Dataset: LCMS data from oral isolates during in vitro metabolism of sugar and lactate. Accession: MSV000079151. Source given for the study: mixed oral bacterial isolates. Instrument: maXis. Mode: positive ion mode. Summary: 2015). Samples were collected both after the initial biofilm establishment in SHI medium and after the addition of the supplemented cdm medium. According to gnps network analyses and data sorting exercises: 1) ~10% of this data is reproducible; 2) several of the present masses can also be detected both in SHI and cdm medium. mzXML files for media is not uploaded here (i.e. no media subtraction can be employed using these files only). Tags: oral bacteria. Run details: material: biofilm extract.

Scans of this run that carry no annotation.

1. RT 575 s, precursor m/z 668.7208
105.031 5
210.117 5
232.125 6
276.159 6
277.096 6
320.171 7
325.220 15
326.221 6
331.211 6
336.681 7
344.859 6
348.888 6
365.136 100
366.142 24
367.142 16
556.069 6
566.205 7
569.245 6
608.228 6
612.875 5
624.677 6
625.025 8
630.194 9
639.704 6
641.623 5
644.005 7
652.223 6
668.726 8

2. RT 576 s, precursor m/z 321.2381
95.083 8
113.103 12
165.131 10
173.128 10
175.156 9
187.154 10
193.162 9
202.887 11
207.179 10
217.191 8
223.115 8
230.158 9
234.957 8
243.064 9
249.957 11
252.015 13
256.978 8
257.042 13
261.222 12
264.248 9
273.180 9
275.247 9
276.063 12
301.213 7
303.225 16
304.221 8
319.234 8
321.237 100

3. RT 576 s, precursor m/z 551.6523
104.110 17
133.080 25
177.110 27
199.128 20
204.768 14
209.123 14
221.138 31
222.132 13
232.122 15
243.153 14
247.201 20
277.977 13
287.174 24
303.119 14
310.190 14
331.168 19
411.817 14
414.098 13
464.070 15
485.291 14
521.968 21
522.306 16
532.778 16
533.045 15
549.029 13
549.319 16
549.648 27
551.649 100

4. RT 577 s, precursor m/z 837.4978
107.964 14
124.079 34
133.085 15
134.087 13
243.151 14
274.224 14
291.232 13
309.199 13
365.144 16
367.207 12
406.258 13
482.212 14
528.592 13
595.349 17
644.007 16
651.511 14
666.974 15
793.464 28
794.455 18
800.395 13
801.460 13
817.990 15
834.448 16
834.506 13
835.009 27
835.526 13
835.661 17
837.494 100

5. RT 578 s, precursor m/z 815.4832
146.093 10
168.106 9
177.123 9
184.072 53
247.206 13
265.170 13
298.982 9
317.247 10
428.332 9
432.800 11
454.899 9
484.794 9
485.798 9
556.745 12
561.352 12
573.364 9
619.371 9
645.000 9
724.929 11
739.350 9
747.049 10
779.454 9
787.632 10
809.616 10
812.988 14
813.027 12
813.685 19
815.485 100

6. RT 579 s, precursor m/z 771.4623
115.080 6
117.102 6
131.067 7
133.085 12
146.093 7
161.123 6
177.110 7
221.139 6
237.134 6
247.214 6
292.238 6
365.141 9
411.078 6
420.130 6
445.159 6
488.302 7
495.253 6
507.306 6
573.391 7
668.182 6
708.418 7
727.939 6
735.453 6
742.785 9
767.504 6
768.963 10
769.483 6
771.460 100

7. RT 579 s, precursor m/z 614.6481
177.109 21
214.053 17
265.181 18
267.148 21
277.091 32
280.162 19
302.980 18
336.356 17
353.199 19
365.140 47
477.361 21
507.292 19
521.965 20
551.987 18
557.159 55
566.006 18
570.642 18
571.655 22
580.658 41
581.005 45
585.971 18
586.336 20
590.445 18
595.677 31
604.215 20
612.974 30
614.653 100

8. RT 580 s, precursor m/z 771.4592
121.061 5
133.084 12
144.075 5
146.093 6
147.079 6
163.107 5
175.100 5
254.140 5
308.084 5
309.693 5
318.251 6
359.204 5
365.134 8
396.228 5
407.199 7
468.971 7
472.291 6
527.179 5
528.208 5
705.434 6
712.370 7
727.432 7
727.936 12
735.914 5
746.766 6
752.514 5
768.402 6
771.459 100

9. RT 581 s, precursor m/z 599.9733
121.067 16
133.090 16
191.112 14
226.124 18
232.128 24
243.146 18
291.228 21
303.112 17
311.179 14
355.236 24
365.132 32
407.207 15
444.982 15
507.295 15
537.294 14
547.929 16
551.662 15
556.647 17
565.995 44
566.326 15
575.291 17
580.687 31
581.024 15
586.004 16
597.921 19
597.965 30
598.300 27
599.974 100

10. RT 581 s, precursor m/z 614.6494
122.066 28
127.074 34
177.114 51
179.030 48
210.123 39
262.933 27
273.157 31
291.229 58
301.842 32
352.768 31
372.170 29
399.257 28
510.259 31
544.306 29
557.157 77
573.356 31
580.664 56
581.003 49
581.329 63
588.691 28
591.945 34
595.330 27
596.010 29
596.841 31
611.025 31
611.959 38
612.971 58
614.646 100

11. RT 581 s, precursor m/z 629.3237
179.012 46
220.931 43
265.171 53
325.194 42
329.244 41
365.135 58
365.171 41
403.807 45
452.902 53
453.550 45
498.167 55
536.768 44
537.635 54
541.597 44
557.158 100
564.336 44
569.183 57
572.189 42
582.113 42
585.295 68
592.701 46
595.344 42
599.981 41
610.018 71
611.595 47
615.334 53
627.635 41
629.329 94

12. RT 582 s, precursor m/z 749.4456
102.067 6
124.079 5
133.087 6
155.102 5
179.129 5
196.060 5
199.118 6
243.148 5
322.730 5
326.275 5
365.140 7
388.192 5
427.113 5
428.254 7
452.271 5
461.818 5
498.265 5
581.240 7
617.371 5
672.206 5
686.898 5
705.405 8
705.914 14
706.418 5
709.376 5
746.946 9
747.458 5
749.449 100
